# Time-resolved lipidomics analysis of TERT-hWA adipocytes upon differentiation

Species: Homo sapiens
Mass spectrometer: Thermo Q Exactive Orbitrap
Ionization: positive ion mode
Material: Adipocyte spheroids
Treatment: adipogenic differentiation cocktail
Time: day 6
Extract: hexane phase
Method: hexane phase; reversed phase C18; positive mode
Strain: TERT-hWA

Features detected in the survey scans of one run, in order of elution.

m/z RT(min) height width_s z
818.7237 17.32 8.5e5 16 1
764.6773 17.36 2.7e6 24 1
769.6326 17.41 1.8e6 24 1
866.7241 17.41 5.0e5 16 1
871.6798 17.41 3.8e5 19 1
785.6066 17.46 4.8e5 24 1
738.6617 17.46 4.0e5 19 1
743.6170 17.50 3.1e5 22 1
816.7085 17.54 1.0e6 30 1
821.6639 17.54 8.7e5 32 1
837.6379 17.59 2.9e5 32 1
880.7181 17.68 4.6e5 13 1
885.6730 17.68 4.3e5 13 1
847.6798 17.72 5.5e5 51 -
892.7401 17.77 7.9e5 16 1
897.6954 17.77 7.6e5 16 1
913.6694 17.77 3.0e5 16 1
804.7088 17.86 4.0e5 19 1
809.6641 17.86 3.6e5 19 1
871.6801 17.90 3.0e5 19 1
1128.3180 17.95 3.6e5 11 1
848.6830 17.95 3.5e5 48 -
335.1256 17.99 7.6e5 501 -
301.1414 18.04 1.5e6 506 1
899.7109 18.12 1.1e6 16 1
915.6850 18.12 3.9e5 13 1
873.6948 18.17 1.4e6 19 1
894.7551 18.17 1.1e6 32 1
889.6691 18.17 5.3e5 16 1
868.7395 18.21 1.5e6 24 1
842.7231 18.30 8.2e5 21 1
818.7236 18.35 5.0e7 13 1
823.6785 18.35 2.0e7 16 1
846.7534 18.35 4.8e6 16 1
839.6521 18.35 4.7e6 16 1
902.8165 18.35 6.3e5 13 1
832.7387 18.35 5.3e5 13 1
891.6672 18.35 4.3e5 16 1
888.8015 18.35 3.6e5 13 1
874.7850 18.35 3.4e5 16 1
